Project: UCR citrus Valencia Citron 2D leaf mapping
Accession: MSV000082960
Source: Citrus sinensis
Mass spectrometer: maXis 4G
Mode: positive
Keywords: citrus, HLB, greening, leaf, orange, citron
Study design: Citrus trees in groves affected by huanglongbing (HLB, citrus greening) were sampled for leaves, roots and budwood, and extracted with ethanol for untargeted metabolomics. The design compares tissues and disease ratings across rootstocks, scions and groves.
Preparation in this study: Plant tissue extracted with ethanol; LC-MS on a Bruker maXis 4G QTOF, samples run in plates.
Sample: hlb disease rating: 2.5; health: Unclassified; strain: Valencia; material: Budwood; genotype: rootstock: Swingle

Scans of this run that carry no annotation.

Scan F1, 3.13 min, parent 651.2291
|Peak|m/z|I(rel) [%]|
|---|---|---|
|1|127.0337|12|
|2|137.0599|23|
|3|147.0443|5|
|4|155.0725|5|
|5|167.0691|7|
|6|177.0512|13|
|7|205.0522|11|
|8|223.0591|15|
|9|325.1077|8|
|10|332.0510|18|
|11|333.0642|8|
|12|337.1066|22|
|13|347.0746|100|
|14|348.0767|14|
|15|385.1275|34|
|16|386.1399|11|
|17|471.1526|30|
|18|529.1962|5|

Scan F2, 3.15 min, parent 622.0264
|Peak|m/z|I(rel) [%]|
|---|---|---|
|1|85.0294|24|
|2|129.0520|9|
|3|147.0606|7|
|4|153.0197|12|
|5|165.0925|7|
|6|179.0318|8|
|7|191.0367|6|
|8|191.0733|20|
|9|195.0306|10|
|10|281.0663|7|
|11|307.1049|7|
|12|317.1020|100|
|13|318.1058|25|
|14|325.1087|12|
|15|393.9700|7|
|16|463.1597|15|
|17|479.1530|18|
|18|622.0272|89|

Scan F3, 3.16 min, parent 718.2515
|Peak|m/z|I(rel) [%]|
|---|---|---|
|1|131.0510|8|
|2|137.0592|13|
|3|151.0407|30|
|4|177.0522|11|
|5|178.0600|12|
|6|181.0518|9|
|7|181.0845|8|
|8|191.0698|75|
|9|192.0717|10|
|10|209.0805|100|
|11|223.0970|10|
|12|233.0806|9|
|13|267.0950|9|
|14|355.1160|10|
|15|357.1352|11|
|16|387.1438|78|
|17|388.1469|24|
|18|417.1634|8|

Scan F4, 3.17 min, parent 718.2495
|Peak|m/z|I(rel) [%]|
|---|---|---|
|1|137.0607|8|
|2|149.0614|4|
|3|151.0394|12|
|4|167.0691|5|
|5|177.0511|7|
|6|181.0502|8|
|7|191.0715|34|
|8|209.0806|100|
|9|210.0846|7|
|10|223.0457|5|
|11|263.0952|10|
|12|329.1392|5|
|13|355.1271|5|
|14|387.1465|55|
|15|388.1474|13|
|16|417.1533|10|
|17|567.2234|5|
|18|579.2240|4|

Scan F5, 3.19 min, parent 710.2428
|Peak|m/z|I(rel) [%]|
|---|---|---|
|1|153.0539|81|
|2|177.0615|27|
|3|207.0656|27|
|4|293.0856|21|
|5|297.1141|17|
|6|311.0879|15|
|7|321.0729|16|
|8|323.0899|21|
|9|353.0970|30|
|10|387.0261|15|
|11|390.1136|19|
|12|468.1295|59|
|13|469.1390|27|
|14|500.1607|100|
|15|501.1601|51|
|16|530.1581|18|
|17|531.1712|25|
|18|707.1590|16|

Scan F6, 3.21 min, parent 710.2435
|Peak|m/z|I(rel) [%]|
|---|---|---|
|1|153.0540|100|
|2|154.0573|14|
|3|177.0557|20|
|4|201.0513|14|
|5|207.0597|18|
|6|213.0547|15|
|7|291.0716|14|
|8|325.1099|13|
|9|326.1376|15|
|10|339.1159|14|
|11|353.0883|16|
|12|390.1195|25|
|13|468.1240|69|
|14|469.1337|18|
|15|500.1565|80|
|16|501.1499|14|
|17|530.1664|53|
|18|531.1630|14|

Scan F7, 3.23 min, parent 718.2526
|Peak|m/z|I(rel) [%]|
|---|---|---|
|1|137.0606|11|
|2|151.0372|13|
|3|163.0764|14|
|4|167.0702|15|
|5|177.0571|17|
|6|181.0490|7|
|7|181.0857|8|
|8|191.0692|58|
|9|209.0821|100|
|10|223.0409|8|
|11|263.0962|7|
|12|267.1059|7|
|13|325.1110|16|
|14|330.1064|8|
|15|355.1254|16|
|16|387.1446|59|
|17|388.1458|10|
|18|635.1837|7|

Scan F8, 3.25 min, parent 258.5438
|Peak|m/z|I(rel) [%]|
|---|---|---|
|1|113.0618|38|
|2|151.1157|57|
|3|175.0435|55|
|4|179.0039|50|
|5|197.1197|32|
|6|198.9264|32|
|7|201.0603|54|
|8|215.1207|38|
|9|217.0658|32|
|10|220.9592|61|
|11|221.2736|57|
|12|227.0669|43|
|13|229.0491|75|
|14|230.0547|34|
|15|234.9336|52|
|16|241.0014|45|
|17|243.1039|100|
|18|244.9799|41|

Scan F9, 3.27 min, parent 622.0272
|Peak|m/z|I(rel) [%]|
|---|---|---|
|1|145.0507|6|
|2|177.0487|7|
|3|207.0638|14|
|4|247.9390|5|
|5|293.0775|5|
|6|307.0931|6|
|7|308.1096|7|
|8|317.0649|6|
|9|393.9725|6|
|10|475.9937|7|
|11|477.9892|7|
|12|485.1469|6|
|13|497.1613|5|
|14|539.9996|9|
|15|601.1820|8|
|16|619.1943|5|
|17|620.2110|7|
|18|622.0290|100|

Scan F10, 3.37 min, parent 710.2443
|Peak|m/z|I(rel) [%]|
|---|---|---|
|1|137.0588|23|
|2|153.0548|100|
|3|177.0554|15|
|4|207.0661|13|
|5|265.0873|15|
|6|293.0851|31|
|7|309.1124|14|
|8|321.0908|17|
|9|325.1112|35|
|10|337.1046|18|
|11|353.1023|36|
|12|468.1303|61|
|13|469.1328|27|
|14|500.1568|49|
|15|501.1684|21|
|16|502.1625|17|
|17|530.1611|49|
|18|531.1618|30|

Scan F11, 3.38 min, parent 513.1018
|Peak|m/z|I(rel) [%]|
|---|---|---|
|1|97.0325|10|
|2|145.0326|21|
|3|163.0823|10|
|4|177.0573|47|
|5|199.0185|10|
|6|199.0429|20|
|7|239.0217|10|
|8|269.0328|10|
|9|281.0024|11|
|10|281.1011|10|
|11|283.0877|11|
|12|337.0593|64|
|13|349.1187|11|
|14|429.1016|9|
|15|451.9271|9|
|16|495.1617|9|
|17|504.7129|9|
|18|513.0978|100|

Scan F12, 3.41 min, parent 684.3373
|Peak|m/z|I(rel) [%]|
|---|---|---|
|1|146.0641|13|
|2|183.1465|27|
|3|211.1441|12|
|4|217.0918|7|
|5|219.0629|9|
|6|263.1208|7|
|7|265.1536|8|
|8|295.1163|8|
|9|339.1000|8|
|10|339.9162|8|
|11|355.1232|10|
|12|356.1942|7|
|13|377.0741|10|
|14|419.1867|8|
|15|474.1952|18|
|16|603.1614|7|
|17|612.6284|8|
|18|684.3336|100|

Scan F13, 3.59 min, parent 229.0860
|Peak|m/z|I(rel) [%]|
|---|---|---|
|1|114.9732|4|
|2|131.0475|9|
|3|132.9580|5|
|4|141.9647|8|
|5|147.0443|5|
|6|156.0885|5|
|7|159.0438|8|
|8|163.9361|5|
|9|173.0583|5|
|10|175.0408|14|
|11|176.0393|8|
|12|183.0797|6|
|13|186.0688|5|
|14|186.9585|5|
|15|187.0377|12|
|16|188.0415|6|
|17|214.0657|8|
|18|229.0882|100|

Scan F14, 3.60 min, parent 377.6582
|Peak|m/z|I(rel) [%]|
|---|---|---|
|1|204.0757|4|
|2|235.0723|4|
|3|242.0813|5|
|4|244.1124|6|
|5|246.0823|4|
|6|281.1064|4|
|7|282.1623|4|
|8|305.0920|4|
|9|340.3930|4|
|10|345.6513|10|
|11|353.6507|6|
|12|354.6524|12|
|13|362.6520|18|
|14|363.6574|7|
|15|368.6534|34|
|16|369.1570|11|
|17|376.1292|4|
|18|377.6596|100|

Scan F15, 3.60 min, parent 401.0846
|Peak|m/z|I(rel) [%]|
|---|---|---|
|1|105.0335|100|
|2|145.0658|11|
|3|165.0078|10|
|4|167.0725|10|
|5|178.9511|11|
|6|189.1728|10|
|7|226.0664|11|
|8|232.1064|11|
|9|269.0880|18|
|10|279.0348|10|
|11|281.1583|12|
|12|282.0779|11|
|13|322.9508|10|
|14|323.1118|12|
|15|339.1254|16|
|16|361.9366|10|
|17|369.1087|10|
|18|393.0225|10|

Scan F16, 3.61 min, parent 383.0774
|Peak|m/z|I(rel) [%]|
|---|---|---|
|1|105.0332|100|
|2|150.0903|7|
|3|151.0379|5|
|4|157.0418|5|
|5|162.9833|6|
|6|201.0501|6|
|7|281.0054|5|
|8|290.0935|5|
|9|294.0858|5|
|10|311.1206|6|
|11|313.1532|5|
|12|327.3149|5|
|13|351.0858|5|
|14|352.6570|7|
|15|359.1192|5|
|16|372.6572|5|
|17|377.1943|5|
|18|381.1097|5|

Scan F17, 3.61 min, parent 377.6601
|Peak|m/z|I(rel) [%]|
|---|---|---|
|1|105.0249|6|
|2|109.0275|6|
|3|175.0618|8|
|4|187.0721|7|
|5|191.0344|7|
|6|205.0641|6|
|7|284.1342|7|
|8|285.1124|7|
|9|289.0782|10|
|10|309.0449|6|
|11|310.0954|5|
|12|311.2569|6|
|13|325.6545|5|
|14|343.1328|7|
|15|354.6580|5|
|16|369.1522|10|
|17|373.0940|9|
|18|377.6611|100|

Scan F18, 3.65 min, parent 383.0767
|Peak|m/z|I(rel) [%]|
|---|---|---|
|1|105.0334|100|
|2|106.0188|5|
|3|106.0372|9|
|4|198.0250|5|
|5|214.9599|5|
|6|233.1766|5|
|7|235.2480|5|
|8|307.0972|7|
|9|311.0422|5|
|10|312.1162|5|
|11|318.9123|6|
|12|351.1630|7|
|13|362.0373|5|
|14|363.2405|5|
|15|367.1246|5|
|16|368.2419|6|
|17|381.1516|12|
|18|383.0811|37|

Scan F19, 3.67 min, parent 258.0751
|Peak|m/z|I(rel) [%]|
|---|---|---|
|1|182.0734|6|
|2|187.0271|6|
|3|193.0837|5|
|4|200.1480|6|
|5|201.0541|6|
|6|215.0608|11|
|7|227.0736|13|
|8|228.1358|8|
|9|229.0496|16|
|10|230.0795|6|
|11|231.0731|8|
|12|234.0045|9|
|13|235.0240|9|
|14|243.0536|32|
|15|243.1022|5|
|16|244.0595|13|
|17|256.2676|5|
|18|258.0768|100|

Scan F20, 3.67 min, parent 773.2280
|Peak|m/z|I(rel) [%]|
|---|---|---|
|1|145.0303|5|
|2|163.0401|68|
|3|164.0438|10|
|4|177.0586|10|
|5|181.0521|5|
|6|213.1593|6|
|7|229.0860|6|
|8|231.0624|5|
|9|273.0773|22|
|10|291.0891|17|
|11|293.0724|6|
|12|303.0897|12|
|13|309.0972|100|
|14|310.1035|19|
|15|365.1090|6|
|16|379.1170|5|
|17|465.1169|11|
|18|771.2728|8|

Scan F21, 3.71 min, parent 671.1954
|Peak|m/z|I(rel) [%]|
|---|---|---|
|1|137.0599|35|
|2|201.0539|41|
|3|207.0630|19|
|4|277.0886|28|
|5|290.0583|13|
|6|294.0780|13|
|7|305.0807|41|
|8|306.0818|13|
|9|325.1060|76|
|10|326.1123|13|
|11|337.1083|84|
|12|338.1112|24|
|13|355.1192|100|
|14|356.1238|20|
|15|487.1596|21|
|16|488.1802|13|
|17|517.1719|31|
|18|518.1744|13|

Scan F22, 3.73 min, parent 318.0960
|Peak|m/z|I(rel) [%]|
|---|---|---|
|1|149.0576|7|
|2|201.0337|4|
|3|207.9873|6|
|4|214.0468|9|
|5|242.0456|5|
|6|246.0352|5|
|7|250.0085|6|
|8|266.9669|5|
|9|270.0389|6|
|10|285.0669|6|
|11|288.0385|6|
|12|293.1662|9|
|13|297.0252|7|
|14|301.0336|7|
|15|303.0767|22|
|16|306.0461|5|
|17|316.1014|8|
|18|318.0970|100|

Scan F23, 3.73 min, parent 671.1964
|Peak|m/z|I(rel) [%]|
|---|---|---|
|1|147.0456|17|
|2|177.0540|36|
|3|201.0541|16|
|4|207.0636|23|
|5|277.0897|36|
|6|293.0784|20|
|7|306.0859|17|
|8|307.1066|18|
|9|325.1107|64|
|10|337.1064|78|
|11|355.1149|100|
|12|356.1226|22|
|13|362.0943|24|
|14|487.1631|17|
|15|517.1843|20|
|16|525.2489|34|
|17|567.2615|16|
|18|629.2690|27|

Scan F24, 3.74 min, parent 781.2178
|Peak|m/z|I(rel) [%]|
|---|---|---|
|1|127.0408|4|
|2|167.0728|4|
|3|187.0577|4|
|4|271.0765|3|
|5|316.0569|19|
|6|331.0815|100|
|7|332.0868|18|
|8|621.2413|3|
|9|781.2181|28|

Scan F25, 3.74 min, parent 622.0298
|Peak|m/z|I(rel) [%]|
|---|---|---|
|1|208.0813|4|
|2|235.1503|5|
|3|249.0715|4|
|4|289.9427|9|
|5|335.1758|7|
|6|353.9558|7|
|7|376.2171|4|
|8|393.9693|5|
|9|423.2130|9|
|10|449.9884|4|
|11|469.2262|7|
|12|487.2280|10|
|13|538.1372|5|
|14|547.2621|14|
|15|558.0190|11|
|16|607.2741|5|
|17|619.1879|7|
|18|622.0265|100|

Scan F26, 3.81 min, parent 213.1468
|Peak|m/z|I(rel) [%]|
|---|---|---|
|1|84.9582|5|
|2|125.9856|4|
|3|133.0021|4|
|4|145.9990|5|
|5|162.9040|4|
|6|190.9706|4|
|7|196.0104|5|
|8|213.1467|100|

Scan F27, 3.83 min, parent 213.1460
|Peak|m/z|I(rel) [%]|
|---|---|---|
|1|80.9444|4|
|2|84.9560|7|
|3|106.0395|12|
|4|123.0813|4|
|5|125.9832|10|
|6|195.1014|5|
|7|213.1468|100|

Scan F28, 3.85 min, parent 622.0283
|Peak|m/z|I(rel) [%]|
|---|---|---|
|1|133.0466|4|
|2|137.0885|4|
|3|147.0427|5|
|4|239.0218|3|
|5|252.9381|4|
|6|290.9246|5|
|7|338.1871|4|
|8|341.1894|4|
|9|355.1146|5|
|10|389.2319|4|
|11|487.2477|5|
|12|495.0927|4|
|13|540.0046|8|
|14|548.1534|4|
|15|593.2530|13|
|16|594.3002|4|
|17|620.2094|4|
|18|622.0297|100|

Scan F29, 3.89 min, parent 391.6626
|Peak|m/z|I(rel) [%]|
|---|---|---|
|1|114.0895|5|
|2|136.0734|5|
|3|224.0804|5|
|4|244.0307|5|
|5|245.1101|5|
|6|256.0474|5|
|7|265.0312|5|
|8|283.2593|5|
|9|312.1260|7|
|10|334.1465|5|
|11|360.6514|6|
|12|361.1529|6|
|13|368.1567|5|
|14|376.6624|5|
|15|382.6509|12|
|16|383.1613|15|
|17|389.1649|6|
|18|391.6630|100|

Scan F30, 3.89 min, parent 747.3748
|Peak|m/z|I(rel) [%]|
|---|---|---|
|1|360.6747|7|
|2|368.6746|7|
|3|374.6710|14|
|4|375.1721|9|
|5|383.6765|100|
|6|384.1796|43|
|7|384.6739|6|
|8|496.2124|5|
|9|609.3010|11|
|10|615.3175|5|
|11|692.3854|7|
|12|704.3806|15|
|13|720.3760|11|
|14|722.3840|28|
|15|723.3885|8|
|16|732.3665|23|
|17|733.3699|11|
|18|747.3710|42|

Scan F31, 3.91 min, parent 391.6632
|Peak|m/z|I(rel) [%]|
|---|---|---|
|1|110.0621|14|
|2|130.0661|12|
|3|137.0538|14|
|4|188.0984|12|
|5|215.0126|12|
|6|247.0161|12|
|7|273.1358|19|
|8|306.1355|13|
|9|316.0893|17|
|10|320.1359|18|
|11|328.1611|12|
|12|368.6618|15|
|13|370.1427|12|
|14|376.6805|16|
|15|381.0858|13|
|16|389.1573|21|
|17|389.2688|13|
|18|391.6640|100|

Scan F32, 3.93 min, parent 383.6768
|Peak|m/z|I(rel) [%]|
|---|---|---|
|1|130.0639|14|
|2|218.9996|3|
|3|234.1316|5|
|4|235.1128|3|
|5|263.0512|3|
|6|305.1406|3|
|7|313.1551|4|
|8|326.1012|4|
|9|331.2126|4|
|10|348.1009|3|
|11|355.6788|3|
|12|361.1814|4|
|13|368.6667|6|
|14|374.6690|7|
|15|375.1729|7|
|16|375.6958|4|
|17|381.9632|4|
|18|383.6772|100|

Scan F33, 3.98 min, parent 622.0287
|Peak|m/z|I(rel) [%]|
|---|---|---|
|1|81.0340|5|
|2|127.0723|5|
|3|147.0400|6|
|4|187.0690|5|
|5|238.1755|9|
|6|242.0056|6|
|7|246.9221|8|
|8|271.1054|6|
|9|273.1140|5|
|10|309.9605|6|
|11|323.1516|5|
|12|325.2180|7|
|13|376.1510|6|
|14|393.9588|9|
|15|402.0763|5|
|16|563.2808|5|
|17|567.3082|6|
|18|622.0226|100|

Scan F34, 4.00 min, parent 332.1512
|Peak|m/z|I(rel) [%]|
|---|---|---|
|1|105.0327|9|
|2|121.0641|8|
|3|149.0288|12|
|4|149.0607|100|
|5|149.8593|7|
|6|150.0636|21|
|7|226.1205|6|
|8|258.0758|4|
|9|265.8955|4|
|10|283.1054|4|
|11|284.0753|7|
|12|296.1548|4|
|13|302.1463|7|
|14|306.9333|4|
|15|315.1263|5|
|16|316.1354|7|
|17|319.2185|4|
|18|330.1980|6|

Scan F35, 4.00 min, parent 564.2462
|Peak|m/z|I(rel) [%]|
|---|---|---|
|1|176.0724|14|
|2|217.0998|13|
|3|225.0918|20|
|4|267.1461|13|
|5|269.1223|18|
|6|303.1351|12|
|7|318.1497|15|
|8|345.1466|13|
|9|405.1701|19|
|10|413.1945|23|
|11|427.1776|13|
|12|441.1768|15|
|13|445.1853|23|
|14|451.1720|14|
|15|479.0773|14|
|16|487.1964|23|
|17|547.2153|22|
|18|564.2438|100|

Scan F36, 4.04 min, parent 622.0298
|Peak|m/z|I(rel) [%]|
|---|---|---|
|1|146.0188|5|
|2|223.1462|5|
|3|243.9203|4|
|4|267.9416|5|
|5|289.9407|11|
|6|290.9288|5|
|7|328.0239|4|
|8|349.0571|6|
|9|373.9646|7|
|10|381.0958|16|
|11|415.9657|5|
|12|455.9930|6|
|13|456.9961|6|
|14|472.1421|6|
|15|475.9984|6|
|16|478.9809|4|
|17|609.7562|5|
|18|622.0300|100|

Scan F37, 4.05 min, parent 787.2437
|Peak|m/z|I(rel) [%]|
|---|---|---|
|1|83.0480|5|
|2|95.0530|4|
|3|111.0444|5|
|4|137.0588|5|
|5|145.0276|15|
|6|177.0553|100|
|7|178.0574|13|
|8|191.0714|5|
|9|203.0694|4|
|10|204.0746|4|
|11|244.1051|6|
|12|287.0881|9|
|13|303.0809|4|
|14|305.1014|12|
|15|306.1013|5|
|16|323.1117|79|
|17|324.1175|19|
|18|413.1296|4|

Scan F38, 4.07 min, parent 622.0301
|Peak|m/z|I(rel) [%]|
|---|---|---|
|1|99.9794|5|
|2|120.0561|5|
|3|147.0375|6|
|4|204.9801|5|
|5|208.0736|6|
|6|209.0800|6|
|7|215.0580|5|
|8|229.9172|7|
|9|263.1293|5|
|10|289.9447|5|
|11|317.0711|5|
|12|331.9478|9|
|13|353.9409|5|
|14|365.1392|5|
|15|451.9737|5|
|16|477.9915|13|
|17|547.2747|5|
|18|622.0247|100|

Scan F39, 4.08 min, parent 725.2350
|Peak|m/z|I(rel) [%]|
|---|---|---|
|1|103.0379|7|
|2|177.0526|4|
|3|207.0710|8|
|4|275.1727|4|
|5|331.0495|4|
|6|361.0921|4|
|7|374.0652|6|
|8|389.0862|30|
|9|391.1146|4|
|10|404.1106|9|
|11|405.1073|10|
|12|415.3551|4|
|13|419.0792|4|
|14|419.1316|100|
|15|420.0873|5|
|16|420.1306|11|
|17|421.1343|5|
|18|461.1722|4|

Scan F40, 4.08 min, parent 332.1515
|Peak|m/z|I(rel) [%]|
|---|---|---|
|1|98.9710|5|
|2|105.0376|7|
|3|121.0268|6|
|4|149.0351|18|
|5|149.0603|100|
|6|150.0636|12|
|7|159.1184|6|
|8|201.0893|7|
|9|223.0718|6|
|10|269.0821|5|
|11|272.0635|13|
|12|284.0565|5|
|13|286.9738|7|
|14|300.0574|32|
|15|301.0594|5|
|16|316.0608|7|
|17|324.0703|5|
|18|330.1062|27|

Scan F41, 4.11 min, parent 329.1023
|Peak|m/z|I(rel) [%]|
|---|---|---|
|1|105.0319|5|
|2|149.0583|27|
|3|179.9996|5|
|4|239.0721|8|
|5|251.0733|5|
|6|267.0486|4|
|7|268.0698|11|
|8|271.0628|10|
|9|285.0726|5|
|10|295.0738|6|
|11|297.0356|6|
|12|298.8354|6|
|13|299.0558|37|
|14|300.0583|11|
|15|313.0668|7|
|16|314.0846|8|
|17|327.1573|7|
|18|329.1001|100|

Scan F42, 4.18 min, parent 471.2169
|Peak|m/z|I(rel) [%]|
|---|---|---|
|1|156.9480|1|
|2|187.0990|3|
|3|188.1206|2|
|4|203.1762|2|
|5|227.0471|2|
|6|227.0879|11|
|7|238.0608|2|
|8|245.1355|4|
|9|255.0348|2|
|10|259.9830|2|
|11|267.1209|5|
|12|320.0387|2|
|13|332.9485|2|
|14|392.2119|2|
|15|411.1989|1|
|16|425.1990|2|
|17|441.7555|2|
|18|471.2222|100|

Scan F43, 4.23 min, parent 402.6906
|Peak|m/z|I(rel) [%]|
|---|---|---|
|1|130.0663|10|
|2|157.0325|1|
|3|170.0607|3|
|4|203.0374|1|
|5|246.0772|1|
|6|260.0609|2|
|7|310.1180|2|
|8|326.6643|1|
|9|327.1269|2|
|10|338.1605|2|
|11|339.1552|2|
|12|353.1762|3|
|13|360.1962|1|
|14|369.1728|1|
|15|388.6940|5|
|16|389.1882|2|
|17|389.6904|2|
|18|402.6900|100|

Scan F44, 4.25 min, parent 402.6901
|Peak|m/z|I(rel) [%]|
|---|---|---|
|1|130.0670|19|
|2|131.0683|4|
|3|159.0942|2|
|4|242.8058|2|
|5|256.0689|2|
|6|257.0811|2|
|7|297.0738|3|
|8|338.1635|6|
|9|339.1535|3|
|10|353.1094|2|
|11|353.1656|4|
|12|353.6575|7|
|13|380.6915|2|
|14|388.6881|3|
|15|389.1929|2|
|16|394.7166|2|
|17|395.6894|3|
|18|402.6897|100|

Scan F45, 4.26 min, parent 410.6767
|Peak|m/z|I(rel) [%]|
|---|---|---|
|1|106.0356|11|
|2|130.0649|29|
|3|181.0938|8|
|4|188.0099|8|
|5|209.0309|8|
|6|244.0903|12|
|7|272.0710|8|
|8|291.0523|10|
|9|297.0677|7|
|10|319.1387|7|
|11|328.9279|8|
|12|334.6590|10|
|13|340.0982|8|
|14|360.6520|13|
|15|374.4292|8|
|16|388.1658|9|
|17|408.1324|7|
|18|410.6777|100|

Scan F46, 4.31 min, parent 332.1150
|Peak|m/z|I(rel) [%]|
|---|---|---|
|1|149.0597|81|
|2|150.0623|9|
|3|202.0494|6|
|4|208.8003|6|
|5|213.0356|6|
|6|240.8882|15|
|7|246.0758|5|
|8|260.0584|16|
|9|261.0563|5|
|10|266.1281|11|
|11|271.0946|7|
|12|299.0797|14|
|13|302.0636|15|
|14|315.0899|8|
|15|316.0568|15|
|16|317.0896|47|
|17|322.9059|6|
|18|332.1141|100|

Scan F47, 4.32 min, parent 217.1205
|Peak|m/z|I(rel) [%]|
|---|---|---|
|1|136.9352|12|
|2|153.9450|7|
|3|163.1477|10|
|4|191.1297|9|
|5|204.0580|5|
|6|207.0670|5|
|7|217.1177|100|

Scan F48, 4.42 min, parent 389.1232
|Peak|m/z|I(rel) [%]|
|---|---|---|
|1|89.0495|11|
|2|175.0667|7|
|3|184.7814|10|
|4|191.0773|12|
|5|197.0080|20|
|6|203.0767|10|
|7|207.0661|10|
|8|246.0882|11|
|9|279.1096|8|
|10|305.1640|11|
|11|329.1035|11|
|12|341.0652|15|
|13|345.0570|8|
|14|358.0071|9|
|15|359.0833|43|
|16|360.0855|17|
|17|374.0994|9|
|18|389.1273|100|

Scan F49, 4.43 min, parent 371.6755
|Peak|m/z|I(rel) [%]|
|---|---|---|
|1|149.0617|3|
|2|177.0731|3|
|3|208.0994|3|
|4|212.1057|4|
|5|219.1164|3|
|6|275.1129|3|
|7|276.1175|3|
|8|285.1506|3|
|9|286.0855|9|
|10|304.0587|3|
|11|326.6609|7|
|12|327.6510|9|
|13|328.1522|5|
|14|335.6602|7|
|15|349.6595|6|
|16|350.1684|5|
|17|360.0807|3|
|18|371.6755|100|

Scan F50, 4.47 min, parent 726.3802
|Peak|m/z|I(rel) [%]|
|---|---|---|
|1|145.0311|11|
|2|148.0744|10|
|3|240.1226|9|
|4|282.1089|10|
|5|302.0817|9|
|6|337.1000|11|
|7|338.1023|9|
|8|353.2421|13|
|9|494.3151|9|
|10|506.1404|11|
|11|530.6880|11|
|12|543.1655|9|
|13|654.3687|11|
|14|670.2271|13|
|15|682.3419|24|
|16|695.9979|12|
|17|708.4496|11|
|18|726.3763|100|

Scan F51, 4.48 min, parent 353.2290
|Peak|m/z|I(rel) [%]|
|---|---|---|
|1|90.9786|9|
|2|131.0469|6|
|3|143.1172|7|
|4|192.1218|6|
|5|220.9333|6|
|6|223.0810|7|
|7|228.0737|8|
|8|237.1080|11|
|9|282.8931|4|
|10|284.0489|5|
|11|336.8704|9|
|12|353.2315|100|

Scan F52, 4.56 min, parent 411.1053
|Peak|m/z|I(rel) [%]|
|---|---|---|
|1|86.0291|6|
|2|207.1237|7|
|3|212.1279|11|
|4|217.9885|9|
|5|233.0319|6|
|6|298.9608|6|
|7|338.2644|8|
|8|347.9189|6|
|9|351.2064|5|
|10|352.1740|6|
|11|358.8807|8|
|12|370.8846|6|
|13|379.2380|7|
|14|388.9041|11|
|15|396.0782|6|
|16|396.1651|5|
|17|398.1734|7|
|18|411.1003|100|

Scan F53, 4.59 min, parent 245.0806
|Peak|m/z|I(rel) [%]|
|---|---|---|
|1|81.0599|6|
|2|127.0443|4|
|3|153.0894|6|
|4|161.0621|6|
|5|173.0626|5|
|6|174.0710|6|
|7|174.1004|6|
|8|188.0702|7|
|9|189.0546|8|
|10|189.0902|8|
|11|190.0585|4|
|12|191.0338|4|
|13|191.0554|4|
|14|192.9177|4|
|15|203.0352|12|
|16|225.9724|5|
|17|243.0972|4|
|18|245.0790|100|

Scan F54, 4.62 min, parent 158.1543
|Peak|m/z|I(rel) [%]|
|---|---|---|
|1|97.1031|6|
|2|97.9544|12|
|3|106.9884|14|
|4|115.9608|7|
|5|124.9708|13|
|6|125.0124|16|
|7|131.0517|9|
|8|134.9687|10|
|9|137.0865|17|
|10|158.1527|100|

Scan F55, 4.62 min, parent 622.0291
|Peak|m/z|I(rel) [%]|
|---|---|---|
|1|125.9951|6|
|2|222.0766|5|
|3|228.9332|5|
|4|246.9166|6|
|5|248.9160|14|
|6|250.9122|6|
|7|266.9760|6|
|8|287.9467|9|
|9|307.9626|6|
|10|311.9466|6|
|11|323.0690|8|
|12|349.9415|7|
|13|393.9771|6|
|14|395.9744|6|
|15|496.2112|6|
|16|540.0087|10|
|17|558.0208|8|
|18|622.0334|100|

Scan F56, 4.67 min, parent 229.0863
|Peak|m/z|I(rel) [%]|
|---|---|---|
|1|90.9780|4|
|2|155.0566|3|
|3|163.0434|4|
|4|167.1070|6|
|5|172.0523|4|
|6|173.0610|6|
|7|174.0634|3|
|8|175.0407|12|
|9|176.0780|4|
|10|186.9521|4|
|11|187.0786|5|
|12|187.1623|3|
|13|195.1377|4|
|14|197.0543|6|
|15|200.0471|7|
|16|213.0504|9|
|17|215.0636|3|
|18|229.0887|100|

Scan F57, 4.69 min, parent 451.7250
|Peak|m/z|I(rel) [%]|
|---|---|---|
|1|105.0337|5|
|2|220.0946|5|
|3|242.8729|5|
|4|266.1220|4|
|5|273.0913|4|
|6|281.1447|5|
|7|294.1758|5|
|8|296.1353|6|
|9|310.9989|7|
|10|318.8171|4|
|11|368.1740|5|
|12|371.2285|6|
|13|382.9666|4|
|14|402.6768|5|
|15|409.7003|8|
|16|431.2088|5|
|17|438.2218|10|
|18|451.7255|100|

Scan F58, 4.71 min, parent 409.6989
|Peak|m/z|I(rel) [%]|
|---|---|---|
|1|130.0655|13|
|2|169.0776|1|
|3|170.0589|3|
|4|216.0661|1|
|5|331.6714|1|
|6|333.6701|1|
|7|338.1638|2|
|8|338.6597|1|
|9|345.1753|1|
|10|345.6681|1|
|11|351.1379|1|
|12|360.1801|2|
|13|367.1915|2|
|14|374.1744|2|
|15|374.2317|1|
|16|395.7016|4|
|17|396.6936|1|
|18|409.6995|100|

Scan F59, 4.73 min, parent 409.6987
|Peak|m/z|I(rel) [%]|
|---|---|---|
|1|130.0656|19|
|2|260.0888|2|
|3|302.6677|2|
|4|304.0760|2|
|5|331.6731|2|
|6|338.1657|2|
|7|338.6672|2|
|8|345.1107|2|
|9|345.1695|3|
|10|347.1835|2|
|11|360.1799|7|
|12|362.2410|2|
|13|365.1773|2|
|14|367.1854|2|
|15|374.1814|5|
|16|382.1763|2|
|17|401.1917|2|
|18|409.6993|100|

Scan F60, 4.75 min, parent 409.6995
|Peak|m/z|I(rel) [%]|
|---|---|---|
|1|171.0666|9|
|2|198.0800|5|
|3|220.0354|6|
|4|229.0715|6|
|5|246.0827|6|
|6|255.0267|5|
|7|261.0623|6|
|8|324.6689|6|
|9|331.6688|9|
|10|348.9081|6|
|11|355.7180|6|
|12|364.1826|6|
|13|365.0050|7|
|14|367.1896|7|
|15|369.1371|6|
|16|371.1518|6|
|17|395.7007|10|
|18|409.6949|100|

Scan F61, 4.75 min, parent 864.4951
|Peak|m/z|I(rel) [%]|
|---|---|---|
|1|183.1451|15|
|2|195.1074|17|
|3|309.1966|10|
|4|337.1827|25|
|5|345.0513|10|
|6|407.8978|13|
|7|424.2626|10|
|8|450.2696|29|
|9|451.2766|11|
|10|470.8777|11|
|11|513.2652|11|
|12|521.3060|17|
|13|581.2763|13|
|14|620.3857|25|
|15|765.4227|16|
|16|766.4532|11|
|17|767.4319|11|
|18|864.4996|100|

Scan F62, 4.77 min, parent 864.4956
|Peak|m/z|I(rel) [%]|
|---|---|---|
|1|224.1770|12|
|2|240.1348|16|
|3|245.1276|15|
|4|283.1750|13|
|5|301.1094|17|
|6|304.0860|13|
|7|335.0195|15|
|8|337.1852|53|
|9|338.1878|17|
|10|353.2149|17|
|11|424.2588|16|
|12|450.2711|33|
|13|521.3031|37|
|14|620.3735|22|
|15|621.3797|21|
|16|694.3789|15|
|17|845.4802|14|
|18|864.5034|100|

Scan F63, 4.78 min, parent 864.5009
|Peak|m/z|I(rel) [%]|
|---|---|---|
|1|119.0900|11|
|2|217.1408|20|
|3|266.1522|15|
|4|279.9459|11|
|5|330.8122|17|
|6|337.1915|14|
|7|339.2639|13|
|8|394.9627|11|
|9|422.2772|14|
|10|450.2711|28|
|11|452.2688|12|
|12|478.2202|11|
|13|521.3156|28|
|14|620.3870|18|
|15|667.6917|13|
|16|702.7534|12|
|17|765.4240|19|
|18|864.4941|100|

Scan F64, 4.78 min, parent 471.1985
|Peak|m/z|I(rel) [%]|
|---|---|---|
|1|155.0928|17|
|2|157.0992|12|
|3|161.0600|30|
|4|166.0832|10|
|5|175.0787|14|
|6|236.0874|11|
|7|238.1333|11|
|8|259.1724|11|
|9|273.0603|10|
|10|303.1765|11|
|11|321.1942|13|
|12|348.7633|12|
|13|383.1872|11|
|14|409.1945|12|
|15|425.1550|10|
|16|425.1949|24|
|17|427.2178|27|
|18|471.2000|100|

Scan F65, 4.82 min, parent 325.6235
|Peak|m/z|I(rel) [%]|
|---|---|---|
|1|131.9720|60|
|2|149.9896|45|
|3|157.1039|47|
|4|165.0677|53|
|5|180.0630|62|
|6|215.0738|73|
|7|229.0493|50|
|8|238.0616|62|
|9|239.9838|45|
|10|244.0051|45|
|11|251.0699|100|
|12|257.0788|47|
|13|280.0910|77|
|14|282.0789|52|
|15|284.3253|57|
|16|294.1048|53|
|17|305.1068|47|
|18|313.0892|77|

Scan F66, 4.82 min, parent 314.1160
|Peak|m/z|I(rel) [%]|
|---|---|---|
|1|81.0361|8|
|2|149.0594|45|
|3|153.0721|8|
|4|175.0404|7|
|5|179.0791|17|
|6|183.0842|7|
|7|193.0440|7|
|8|195.0860|8|
|9|215.0830|7|
|10|228.0751|7|
|11|273.0841|7|
|12|282.0559|9|
|13|282.0948|100|
|14|283.0911|7|
|15|284.8111|8|
|16|291.1160|9|
|17|294.1157|10|
|18|303.1001|10|

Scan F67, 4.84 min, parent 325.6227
|Peak|m/z|I(rel) [%]|
|---|---|---|
|1|111.9846|44|
|2|113.9633|54|
|3|129.9996|59|
|4|132.0984|49|
|5|166.0620|44|
|6|179.0141|44|
|7|199.1088|49|
|8|207.0345|43|
|9|232.2838|48|
|10|284.2664|52|
|11|292.1011|64|
|12|294.0974|61|
|13|295.9107|52|
|14|302.0853|100|
|15|303.1279|74|
|16|304.0926|49|
|17|313.0903|52|
|18|315.0839|57|

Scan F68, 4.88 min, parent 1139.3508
|Peak|m/z|I(rel) [%]|
|---|---|---|
|1|131.0474|5|
|2|357.0842|3|
|3|365.0587|4|
|4|365.1013|3|
|5|389.0801|5|
|6|395.1113|100|
|7|396.0553|3|
|8|396.1146|28|
|9|397.1154|5|
|10|563.0908|3|
|11|767.2317|28|
|12|768.2307|13|
|13|768.3038|4|
|14|769.2442|5|
|15|891.4634|3|
|16|1135.5187|7|

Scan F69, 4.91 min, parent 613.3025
|Peak|m/z|I(rel) [%]|
|---|---|---|
|1|112.1132|35|
|2|120.0813|29|
|3|145.0274|29|
|4|164.1065|16|
|5|167.1168|15|
|6|171.0045|15|
|7|177.0543|20|
|8|259.1830|24|
|9|285.1594|20|
|10|325.1483|25|
|11|337.1054|15|
|12|422.1499|16|
|13|462.0326|17|
|14|497.1254|16|
|15|570.2458|27|
|16|570.2822|17|
|17|585.7627|16|
|18|613.2973|100|

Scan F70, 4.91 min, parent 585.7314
|Peak|m/z|I(rel) [%]|
|---|---|---|
|1|130.0644|17|
|2|131.9992|11|
|3|159.0952|12|
|4|223.1098|10|
|5|278.9776|11|
|6|313.1824|9|
|7|338.0981|10|
|8|407.0165|10|
|9|450.6769|14|
|10|450.8710|9|
|11|470.6835|13|
|12|494.7935|10|
|13|536.7219|11|
|14|537.0482|11|
|15|553.6649|9|
|16|559.0411|10|
|17|583.2173|14|
|18|585.7346|100|

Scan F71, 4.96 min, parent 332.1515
|Peak|m/z|I(rel) [%]|
|---|---|---|
|1|99.9893|6|
|2|105.0351|12|
|3|111.0666|4|
|4|149.0606|100|
|5|167.0728|5|
|6|204.0191|4|
|7|206.8981|4|
|8|227.1293|5|
|9|227.1988|6|
|10|232.0605|5|
|11|273.0365|5|
|12|273.0616|4|
|13|287.0811|5|
|14|299.0901|8|
|15|304.9342|6|
|16|317.1001|8|
|17|318.0819|8|
|18|330.0191|6|

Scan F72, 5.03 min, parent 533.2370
|Peak|m/z|I(rel) [%]|
|---|---|---|
|1|149.0978|18|
|2|177.0918|22|
|3|183.1209|28|
|4|199.1157|27|
|5|243.1042|18|
|6|292.8346|17|
|7|337.1041|22|
|8|411.2102|30|
|9|413.2021|34|
|10|431.2051|18|
|11|437.2042|21|
|12|455.2095|45|
|13|469.2156|28|
|14|511.0149|24|
|15|511.2663|21|
|16|515.2321|47|
|17|516.2287|30|
|18|533.2322|100|

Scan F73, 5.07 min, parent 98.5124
|Peak|m/z|I(rel) [%]|
|---|---|---|
|1|87.0069|100|
|2|95.0110|26|
|3|96.0112|79|

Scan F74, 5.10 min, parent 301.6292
|Peak|m/z|I(rel) [%]|
|---|---|---|
|1|120.0304|21|
|2|137.0618|19|
|3|164.0447|23|
|4|176.9813|18|
|5|177.0563|100|
|6|237.8145|20|
|7|241.0406|22|
|8|248.9035|26|
|9|261.1032|21|
|10|264.1313|20|
|11|265.1538|21|
|12|267.0567|23|
|13|278.0814|19|
|14|280.0622|25|
|15|288.0609|28|
|16|292.0975|20|
|17|295.0978|25|
|18|300.0547|19|
